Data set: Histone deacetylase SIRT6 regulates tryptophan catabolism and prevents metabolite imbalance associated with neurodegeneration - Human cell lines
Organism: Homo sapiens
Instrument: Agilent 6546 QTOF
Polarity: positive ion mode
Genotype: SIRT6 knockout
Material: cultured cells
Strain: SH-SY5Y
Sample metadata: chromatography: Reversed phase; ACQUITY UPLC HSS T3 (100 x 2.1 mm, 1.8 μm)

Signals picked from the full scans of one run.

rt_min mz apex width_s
4.54 206.102 9.6e4 6
4.54 187.094 4.5e4 6
4.54 132.110 3.1e4 44
4.54 300.155 1.9e4 10
4.56 227.066 2.0e4 6
4.58 208.133 4.9e4 6
4.58 304.149 2.4e4 8
4.60 238.074 4.2e4 6
4.60 260.056 4.2e4 6
4.64 269.110 7.2e4 8
4.68 243.134 1.1e5 8
4.68 283.126 6.1e4 8
4.70 318.165 8.6e4 6
4.72 436.228 5.4e4 10
4.72 333.155 4.0e4 6
4.72 293.991 1.6e4 153
4.77 234.079 6.0e4 8
4.79 102.055 3.2e4 174
4.79 222.112 1.9e4 6
4.79 169.083 1.7e4 6
4.83 302.196 4.1e4 6
4.85 607.921 2.6e4 157
4.85 146.027 1.7e4 8
4.91 233.193 1.1e5 6
4.91 463.300 4.7e4 5
4.91 232.368 3.9e4 9
4.91 349.232 2.5e4 6
4.91 232.384 1.8e4 9
4.91 232.404 1.6e4 8
4.91 332.181 1.6e4 9
4.93 173.080 3.2e4 26
4.93 246.144 3.1e4 9
4.93 312.094 1.7e4 9
4.95 403.181 3.8e4 8
4.95 425.163 2.4e4 8
4.98 364.116 1.1e5 8
4.98 257.247 2.9e4 337
4.98 386.098 1.7e4 8
5.06 140.143 4.6e4 8
5.06 176.073 1.8e4 18
5.10 269.110 1.7e4 8
5.10 480.709 1.7e4 9
5.12 139.123 6.8e4 8
5.14 186.058 7.7e4 15
5.14 312.132 4.5e4 13
5.16 445.228 3.2e4 9
5.18 122.096 3.6e4 8
5.18 239.100 1.6e4 8
5.23 256.175 1.4e5 6
5.23 277.104 8.6e4 6
5.23 234.079 2.8e4 9
5.23 362.155 2.3e4 8
5.27 260.641 3.8e4 9
5.27 243.112 2.1e4 16
5.27 432.208 2.0e4 11
5.29 250.171 2.4e4 9
5.29 228.188 1.7e4 6
5.29 344.253 1.6e4 9
5.31 453.342 9.6e4 6
5.31 57.070 3.2e4 173
5.31 348.248 3.0e4 10
5.31 491.298 2.3e4 6
5.31 328.138 1.8e4 8
5.31 441.233 1.7e4 13
5.33 163.013 5.4e4 8
5.33 141.031 2.2e4 6
5.33 102.091 1.9e4 16
5.33 383.251 1.6e4 5
5.35 135.101 9.4e4 8
5.35 172.956 2.9e4 154
5.35 115.075 2.1e4 9
5.35 184.985 1.7e4 180
5.37 343.197 3.1e4 8
5.39 301.976 3.1e4 154
5.41 146.027 2.2e4 8
5.43 125.986 2.8e4 163
5.43 320.123 2.7e4 8
5.43 82.026 2.2e4 154
5.43 247.129 2.0e4 9
5.48 141.958 3.5e4 174
5.50 280.960 4.3e4 154
5.52 231.170 9.9e4 16
5.52 375.186 1.8e4 9
5.54 297.083 1.7e4 8
5.56 177.013 5.2e4 6
5.56 221.642 2.3e4 10
5.58 324.152 2.8e4 9
5.58 155.031 2.8e4 8
5.58 302.170 1.8e4 10
5.60 270.168 7.3e4 21
5.62 318.165 4.2e4 10
5.64 146.117 1.3e5 8
5.64 61.039 6.5e4 152
5.64 91.504 2.0e4 154
5.66 169.047 3.6e4 8
5.66 129.054 2.8e4 9
5.66 281.154 1.9e4 14
5.66 379.669 1.6e4 9
5.69 127.039 5.7e4 9
5.73 102.091 2.7e4 9
5.73 348.176 2.4e4 21
5.75 275.109 8.6e4 8
5.77 606.919 1.4e5 157
5.77 239.236 2.7e4 466
5.79 183.099 1.2e5 9
5.79 202.086 6.3e4 8
5.79 143.106 4.1e4 9
5.81 130.159 9.9e4 9
5.81 309.663 7.9e4 9
5.81 304.149 5.8e4 13
5.81 182.985 4.5e4 179
5.81 213.073 1.8e4 8
5.83 301.473 1.0e5 155
5.85 243.170 1.8e4 9
5.87 119.089 8.0e4 86
5.87 415.175 6.2e4 8
5.87 136.061 6.1e4 153
5.87 253.118 4.8e4 9
5.87 320.078 3.7e4 8
5.89 270.096 2.0e4 8
5.92 229.118 1.2e5 8
5.92 251.100 7.7e4 8
5.94 285.105 3.3e4 9
5.94 502.297 2.2e4 8
5.98 402.708 4.1e4 6
5.98 439.130 3.6e4 8
5.98 332.181 3.1e4 8
5.98 376.170 3.0e4 8
5.98 132.110 2.5e4 551
5.98 436.185 2.5e4 8
6.00 178.053 9.7e4 10
6.00 200.035 8.6e4 9
6.00 146.165 2.7e4 85
6.00 160.042 2.1e4 10
6.00 435.194 1.9e4 6
6.02 229.154 1.2e5 31
6.02 283.126 9.9e4 9
6.02 483.207 6.7e4 8
6.02 150.058 6.5e4 14
6.02 494.667 2.7e4 9
6.02 224.091 2.4e4 6
6.02 318.165 2.0e4 9
6.02 305.108 2.0e4 9
6.02 143.039 1.7e4 158
6.04 73.532 7.4e4 157
6.06 401.250 1.1e5 8
6.06 280.128 1.8e4 6
6.06 288.124 1.6e4 13
6.08 359.142 1.3e5 6
6.08 274.157 9.9e4 6
6.08 415.218 1.7e4 9
6.08 375.115 1.6e4 5
6.10 321.987 5.2e4 153
6.10 547.307 1.6e4 6
6.12 158.003 7.3e4 155
6.12 455.158 4.9e4 6
6.12 61.007 3.8e4 153
6.12 273.168 2.0e4 6
6.17 559.188 7.3e4 8
6.17 102.091 4.7e4 6
6.17 570.178 4.0e4 8
6.17 74.032 1.6e4 157
6.19 294.144 1.1e5 8
6.19 323.038 5.6e4 6
6.19 263.142 4.7e4 6
6.19 190.053 4.4e4 8
6.19 488.263 3.8e4 6
6.19 200.128 3.2e4 6
6.19 301.672 2.2e4 19
6.21 285.082 1.1e5 6
6.21 519.240 3.5e4 6
6.21 424.143 2.2e4 6
6.21 434.572 2.0e4 33
6.21 406.155 1.6e4 6
6.23 90.507 4.5e4 152
6.23 194.117 3.8e4 64
6.23 74.530 1.6e4 157
6.25 623.708 5.2e4 8
6.25 375.223 3.4e4 6
6.25 634.699 2.5e4 8
6.25 201.109 1.6e4 14
6.27 89.507 1.4e5 154
6.27 334.139 3.0e4 5
6.29 144.174 1.3e5 8
6.29 234.079 1.1e5 9
6.29 389.238 7.5e4 6
6.29 181.083 5.9e4 6
6.29 301.170 5.0e4 19
6.29 363.624 2.8e4 6
6.29 245.089 2.6e4 8
6.29 250.644 2.5e4 9
6.29 361.157 2.4e4 5
6.29 688.231 1.6e4 6
6.31 295.165 4.7e4 6
6.31 376.170 3.4e4 8
6.31 130.008 1.6e4 153
6.33 140.068 1.3e5 61
6.33 215.031 1.7e4 5
6.35 178.133 5.3e4 6
6.35 113.059 3.1e4 6
6.35 405.569 2.9e4 24
6.40 244.154 5.2e4 5
6.40 759.314 3.3e4 6
6.40 401.202 3.2e4 6
6.40 419.189 3.0e4 6
6.40 318.165 2.6e4 6
6.40 332.181 1.9e4 9
6.42 237.123 6.9e4 5
6.42 765.002 4.5e4 10
6.42 471.153 3.6e4 6
6.42 267.133 3.6e4 5
6.42 601.296 2.8e4 6
6.42 305.021 1.8e4 8
6.44 410.236 1.2e5 8
6.44 130.065 1.1e5 10
6.44 228.082 9.7e4 13
6.44 667.194 5.6e4 8
6.44 221.092 4.4e4 8
6.44 204.088 4.2e4 9
6.44 205.334 3.9e4 9
6.44 157.076 3.7e4 8
6.44 346.154 3.5e4 6
6.44 969.092 3.4e4 8
6.44 868.136 2.8e4 13
6.44 513.302 2.6e4 6
6.44 205.360 2.5e4 6
6.44 916.181 2.4e4 6
6.44 841.324 2.3e4 8
6.44 237.086 2.2e4 9
6.44 203.081 2.0e4 8
6.46 146.060 1.2e5 8
6.46 465.179 8.6e4 5
6.46 144.081 6.4e4 8
6.46 435.259 5.0e4 5
6.46 205.311 4.6e4 9
6.46 810.131 4.6e4 15
6.46 407.170 3.7e4 9
6.46 118.065 3.5e4 8
6.46 364.186 3.3e4 6
6.46 632.249 3.1e4 8
6.46 160.075 3.1e4 9
6.46 143.073 3.1e4 8
6.46 352.197 2.7e4 6
6.46 205.372 2.6e4 9
6.46 170.060 2.5e4 9
6.46 205.391 2.3e4 9
6.46 912.162 2.2e4 11
6.46 703.387 1.9e4 5
6.46 514.202 1.7e4 9
6.46 205.845 1.7e4 5
6.48 160.096 7.2e4 9
6.48 631.307 6.7e4 5
6.48 390.186 5.2e4 8
6.48 788.170 1.8e4 8
6.50 698.385 4.4e4 11
6.50 449.199 3.1e4 6
6.50 499.250 2.5e4 5
6.50 160.133 2.1e4 5
6.50 182.115 1.7e4 5
6.50 472.239 1.7e4 21
6.52 283.126 1.3e5 6
6.52 340.162 7.7e4 6
6.52 453.150 4.3e4 10
6.52 679.221 2.1e4 10
6.52 405.201 1.6e4 9
6.54 204.060 1.3e5 6
6.54 369.212 1.2e5 11
6.54 115.087 9.3e4 9
6.54 96.081 5.7e4 6
6.54 327.099 5.3e4 5
6.54 424.211 5.0e4 8
6.54 245.185 4.9e4 9
6.54 117.549 4.7e4 8
6.54 153.578 3.5e4 6
6.54 255.042 3.4e4 6
6.54 408.233 3.1e4 4
6.54 250.171 3.1e4 8
6.54 311.127 3.0e4 5
6.54 287.154 2.6e4 5
6.54 189.606 2.3e4 5
6.54 239.070 2.0e4 6
6.54 317.144 2.0e4 5
6.54 223.092 2.0e4 6
6.54 878.085 2.0e4 5
6.54 97.064 1.9e4 6
6.54 295.150 1.9e4 5
6.54 486.291 1.7e4 6
6.54 363.624 1.7e4 5
6.54 79.054 1.7e4 6
6.54 265.034 1.6e4 6
6.56 194.031 1.2e5 6
6.56 90.976 9.5e4 11
6.56 80.948 8.0e4 6
6.56 510.193 7.1e4 5
6.56 117.054 4.9e4 6
6.56 196.029 4.4e4 5
6.56 307.115 2.9e4 5
6.56 125.535 2.8e4 8
6.56 82.944 2.5e4 6
6.56 109.560 2.3e4 8
6.56 97.036 2.0e4 8
6.56 174.123 1.8e4 10
6.58 102.091 9.5e4 6
6.58 340.464 9.3e4 5
6.58 199.057 4.2e4 6
6.58 380.111 4.1e4 5
6.58 474.237 3.4e4 5
6.58 231.120 2.2e4 5
6.58 551.965 2.0e4 13
6.58 303.094 1.8e4 6
6.58 349.696 1.7e4 13
6.60 293.112 1.2e5 5
6.60 315.094 5.9e4 5
6.60 497.202 3.4e4 5
6.60 227.558 3.2e4 4
6.60 236.137 3.2e4 5
6.60 406.218 1.9e4 8
6.63 295.164 6.6e4 6
6.63 502.249 3.2e4 5
6.63 530.244 3.1e4 6
6.63 263.142 2.8e4 5
6.63 425.200 2.2e4 6
6.63 417.244 2.0e4 5
6.63 434.572 1.7e4 33
6.65 712.218 6.4e4 6
6.65 830.753 5.7e4 6
6.65 494.713 5.6e4 4
6.65 249.086 5.6e4 5
6.65 712.361 5.2e4 6
6.65 712.504 5.1e4 6
6.65 830.586 4.6e4 6
6.65 712.076 3.8e4 6
6.65 343.197 2.9e4 8
6.65 988.419 2.9e4 5
6.65 573.288 2.8e4 9
6.65 712.648 2.7e4 6
6.65 285.278 2.3e4 388
6.65 277.118 2.2e4 6
6.65 172.956 1.8e4 15
6.65 623.317 1.7e4 10
6.65 234.133 1.7e4 5
6.65 339.663 1.6e4 5
6.67 516.317 1.4e5 5
6.67 140.068 1.4e5 14
6.67 258.662 1.4e5 6
6.67 508.002 1.1e5 58
6.67 321.130 6.9e4 5
6.67 158.117 5.3e4 6
6.67 136.061 4.3e4 19
6.67 234.115 3.0e4 5
6.67 141.091 2.0e4 5
6.67 604.280 1.8e4 8
6.67 830.418 1.7e4 6
6.69 327.134 9.5e4 6
6.69 236.032 7.3e4 8
6.69 248.095 5.3e4 5
6.69 331.129 2.5e4 8
6.69 433.207 2.4e4 6
6.69 262.118 2.0e4 5
6.69 291.100 1.7e4 6
6.71 150.058 1.4e5 8
6.71 104.053 8.4e4 5
6.71 396.158 7.9e4 6
6.71 383.130 6.6e4 5
6.71 427.093 4.7e4 5
6.71 383.228 4.4e4 9
6.71 261.130 4.4e4 18
6.71 405.568 3.5e4 15
6.71 795.438 3.4e4 6
6.71 398.222 3.2e4 8
6.71 751.974 3.0e4 5
6.71 136.025 2.8e4 5
6.71 323.163 2.4e4 5
6.71 427.217 2.4e4 8
6.71 193.081 2.1e4 5
6.71 128.036 1.8e4 5
6.71 98.060 1.7e4 6
6.71 552.229 1.6e4 8
6.73 451.197 9.0e4 5
6.73 901.387 8.7e4 5
6.73 923.369 8.3e4 5
6.73 830.126 7.2e4 8
6.73 490.760 4.6e4 5
6.73 420.544 4.5e4 6
6.73 412.558 4.1e4 6
6.73 797.153 4.0e4 5
6.73 820.918 3.4e4 6
6.73 185.078 3.1e4 5
6.73 393.585 3.1e4 6
6.73 145.049 3.1e4 14
6.73 330.165 2.9e4 5
6.73 824.114 2.1e4 5
6.73 404.572 2.0e4 5
6.73 224.091 2.0e4 5
6.73 582.776 1.7e4 5
6.75 279.686 7.2e4 5
6.75 703.932 6.8e4 6
6.75 708.509 6.1e4 5
6.75 704.075 5.9e4 5
6.75 708.367 5.6e4 5
